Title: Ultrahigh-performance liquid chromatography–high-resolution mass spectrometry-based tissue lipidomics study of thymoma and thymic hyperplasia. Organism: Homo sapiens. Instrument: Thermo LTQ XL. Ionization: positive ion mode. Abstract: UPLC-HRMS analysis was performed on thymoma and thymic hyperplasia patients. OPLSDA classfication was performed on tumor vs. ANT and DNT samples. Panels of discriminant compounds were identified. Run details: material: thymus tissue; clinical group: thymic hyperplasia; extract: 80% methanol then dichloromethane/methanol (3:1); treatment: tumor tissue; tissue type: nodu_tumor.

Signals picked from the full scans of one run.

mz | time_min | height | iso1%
783.521 | 6.81 | 1.1e4 | 30
783.503 | 6.81 | 8.8e3 | -
761.623 | 6.81 | 8.8e3 | 55
703.636 | 6.81 | 6.8e3 | -
196.822 | 6.83 | 9.4e3 | -
794.837 | 6.83 | 4.3e3 | -
783.681 | 6.83 | 4.3e3 | -
700.234 | 6.83 | 4.2e3 | -
790.534 | 6.85 | 3.3e4 | 53
898.534 | 6.85 | 1.4e4 | 54
195.645 | 6.85 | 9.0e3 | -
198.708 | 6.85 | 6.1e3 | -
195.895 | 6.85 | 4.8e3 | -
782.884 | 6.85 | 4.0e3 | -
804.547 | 6.86 | 1.7e4 | 51
732.576 | 6.86 | 7.0e3 | 35
870.539 | 6.86 | 6.1e3 | 36
783.637 | 6.86 | 5.9e3 | 43
429.347 | 6.86 | 4.3e3 | -
782.515 | 6.88 | 1.3e4 | -
782.468 | 6.88 | 1.1e4 | 41
782.670 | 6.88 | 8.2e3 | 53
592.564 | 6.88 | 5.1e3 | 47
698.554 | 6.88 | 4.6e3 | -
782.614 | 6.91 | 1.9e4 | -
554.548 | 6.91 | 1.1e4 | 33
198.713 | 6.91 | 5.1e3 | -
145.169 | 6.93 | 5.0e4 | -
196.817 | 6.93 | 8.5e3 | -
809.546 | 6.93 | 5.0e3 | -
830.562 | 6.95 | 5.2e3 | 53
742.571 | 6.97 | 5.9e3 | 59
808.557 | 6.98 | 1.1e4 | 47
808.616 | 6.98 | 1.1e4 | 49
568.564 | 6.98 | 4.3e3 | 34
113.107 | 7.00 | 7.0e4 | 5
174.160 | 7.00 | 6.7e4 | -
115.122 | 7.00 | 4.7e4 | -
708.509 | 7.00 | 2.0e4 | 41
494.563 | 7.00 | 4.6e3 | -
924.550 | 7.00 | 4.1e3 | -
132.101 | 7.02 | 7.3e4 | 3
145.169 | 7.02 | 6.0e4 | 4
324.216 | 7.02 | 1.4e4 | -
103.122 | 7.02 | 7.5e3 | -
658.622 | 7.02 | 4.2e3 | -
572.486 | 7.05 | 8.6e3 | -
538.531 | 7.05 | 4.2e3 | -
914.526 | 7.12 | 8.7e3 | -
759.741 | 7.12 | 8.1e3 | -
937.602 | 7.12 | 6.0e3 | -
758.405 | 7.14 | 1.7e4 | 113
760.536 | 7.14 | 1.2e4 | -
759.374 | 7.14 | 6.3e3 | 125
758.003 | 7.14 | 4.6e3 | -
758.032 | 7.14 | 4.1e3 | -
758.413 | 7.15 | 1.5e4 | 119
770.057 | 7.15 | 1.4e4 | -
758.898 | 7.15 | 9.6e3 | 93
758.314 | 7.15 | 9.3e3 | 106
758.227 | 7.15 | 8.7e3 | -
758.993 | 7.15 | 8.5e3 | -
759.027 | 7.15 | 7.1e3 | 55
759.137 | 7.15 | 6.9e3 | -
758.122 | 7.15 | 6.6e3 | -
606.507 | 7.15 | 5.7e3 | -
724.526 | 7.15 | 4.9e3 | -
760.013 | 7.15 | 4.6e3 | 103
698.509 | 7.15 | 4.5e3 | -
825.063 | 7.15 | 4.4e3 | -
943.525 | 7.15 | 4.1e3 | -
196.823 | 7.17 | 2.0e4 | -
759.475 | 7.17 | 1.9e4 | -
1086.709 | 7.17 | 1.8e4 | 78
846.539 | 7.17 | 1.4e4 | 49
793.546 | 7.17 | 1.3e4 | 87
758.266 | 7.17 | 1.2e4 | 57
758.882 | 7.17 | 1.2e4 | 73
796.521 | 7.17 | 1.1e4 | 50
198.717 | 7.17 | 1.0e4 | -
759.727 | 7.17 | 9.7e3 | -
758.233 | 7.17 | 8.5e3 | -
759.112 | 7.17 | 7.6e3 | 188
760.398 | 7.17 | 7.1e3 | -
759.214 | 7.17 | 6.9e3 | 83
758.109 | 7.17 | 6.5e3 | -
759.173 | 7.17 | 6.1e3 | -
758.135 | 7.17 | 6.1e3 | -
758.186 | 7.17 | 6.0e3 | -
758.086 | 7.17 | 5.7e3 | -
761.237 | 7.17 | 5.0e3 | -
777.539 | 7.17 | 4.6e3 | -
196.743 | 7.17 | 4.6e3 | -
759.977 | 7.17 | 4.6e3 | -
760.812 | 7.17 | 4.0e3 | -
196.904 | 7.17 | 3.9e3 | -
759.615 | 7.19 | 5.4e4 | 16
874.534 | 7.19 | 4.6e4 | -
189.645 | 7.19 | 3.0e4 | 15
283.741 | 7.19 | 1.7e4 | -
758.353 | 7.19 | 1.4e4 | 193
758.369 | 7.19 | 1.4e4 | 196
758.283 | 7.19 | 1.2e4 | 133
168.461 | 7.19 | 1.2e4 | -
758.907 | 7.19 | 1.1e4 | 74
758.950 | 7.19 | 1.1e4 | 134
758.241 | 7.19 | 1.0e4 | 71
759.756 | 7.19 | 1.0e4 | -
758.298 | 7.19 | 9.9e3 | 128
758.177 | 7.19 | 9.0e3 | 71
429.340 | 7.19 | 8.7e3 | -
1008.515 | 7.19 | 8.5e3 | 42
758.159 | 7.19 | 8.5e3 | -
1185.835 | 7.19 | 7.4e3 | -
618.248 | 7.19 | 7.2e3 | -
760.885 | 7.19 | 6.7e3 | -
758.050 | 7.19 | 6.6e3 | 220
759.259 | 7.19 | 6.2e3 | -
759.008 | 7.19 | 6.1e3 | 115
888.588 | 7.19 | 6.0e3 | -
764.673 | 7.19 | 5.6e3 | -
752.540 | 7.19 | 5.5e3 | -
759.201 | 7.19 | 5.4e3 | -
760.840 | 7.19 | 5.3e3 | 98
761.207 | 7.19 | 5.1e3 | -
315.435 | 7.19 | 4.8e3 | -
759.598 | 7.20 | 6.9e4 | 30
780.547 | 7.20 | 6.0e4 | 41
1172.330 | 7.20 | 1.9e4 | 105
196.825 | 7.20 | 1.7e4 | -
758.870 | 7.20 | 1.6e4 | -
189.770 | 7.20 | 1.6e4 | -
758.274 | 7.20 | 1.5e4 | 88
769.556 | 7.20 | 1.4e4 | 47
759.686 | 7.20 | 1.4e4 | 57
759.703 | 7.20 | 1.3e4 | 51
942.521 | 7.20 | 1.2e4 | -
758.329 | 7.20 | 1.1e4 | 85
758.822 | 7.20 | 1.0e4 | 73
758.258 | 7.20 | 1.0e4 | 67
168.573 | 7.20 | 9.9e3 | -
1158.327 | 7.20 | 7.6e3 | 147
758.959 | 7.20 | 7.2e3 | 72
758.985 | 7.20 | 6.5e3 | 117
758.969 | 7.20 | 6.1e3 | 117
759.122 | 7.20 | 5.9e3 | -
760.287 | 7.20 | 5.3e3 | 167
1159.843 | 7.20 | 5.2e3 | -
962.510 | 7.20 | 5.0e3 | -
759.963 | 7.20 | 4.7e3 | 102
827.541 | 7.20 | 4.5e3 | -
760.828 | 7.20 | 4.4e3 | -
860.537 | 7.20 | 4.3e3 | -
1149.339 | 7.20 | 4.1e3 | -
758.503 | 7.22 | 6.1e4 | 46
758.622 | 7.22 | 6.1e4 | 48
758.647 | 7.22 | 4.8e4 | 26
758.462 | 7.22 | 3.0e4 | 50
758.423 | 7.22 | 2.6e4 | 44
758.437 | 7.22 | 2.3e4 | 50
759.647 | 7.22 | 2.2e4 | 37
564.533 | 7.22 | 1.8e4 | 30
758.306 | 7.22 | 1.3e4 | 99
758.859 | 7.22 | 1.3e4 | 58
189.895 | 7.22 | 1.3e4 | -
759.711 | 7.22 | 1.2e4 | 54
273.493 | 7.22 | 1.2e4 | -
758.290 | 7.22 | 1.1e4 | 115
758.322 | 7.22 | 1.1e4 | 118
794.838 | 7.22 | 8.6e3 | -
759.065 | 7.22 | 7.9e3 | 99
758.935 | 7.22 | 7.2e3 | 97
758.194 | 7.22 | 6.8e3 | -
760.771 | 7.22 | 6.4e3 | 76
760.000 | 7.22 | 6.0e3 | 143
778.041 | 7.22 | 5.5e3 | -
1171.843 | 7.22 | 5.2e3 | -
760.065 | 7.22 | 4.5e3 | -
760.211 | 7.22 | 4.3e3 | -
762.008 | 7.22 | 4.2e3 | -
836.540 | 7.23 | 3.4e4 | 52
875.537 | 7.23 | 2.0e4 | 34
198.711 | 7.23 | 1.2e4 | -
759.694 | 7.23 | 1.2e4 | 64
1159.333 | 7.23 | 1.1e4 | -
757.571 | 7.23 | 9.0e3 | 54
758.889 | 7.23 | 8.7e3 | 77
759.079 | 7.23 | 7.5e3 | -
758.977 | 7.23 | 7.5e3 | 95
758.169 | 7.23 | 7.4e3 | -
758.212 | 7.23 | 6.5e3 | -
759.330 | 7.23 | 5.8e3 | 77
759.830 | 7.23 | 5.0e3 | -
760.372 | 7.23 | 4.8e3 | 113
915.531 | 7.23 | 4.2e3 | -
761.247 | 7.23 | 3.9e3 | -
759.538 | 7.25 | 5.9e4 | 29
784.533 | 7.25 | 1.7e4 | -
758.338 | 7.25 | 1.2e4 | 102
717.588 | 7.25 | 1.0e4 | 44
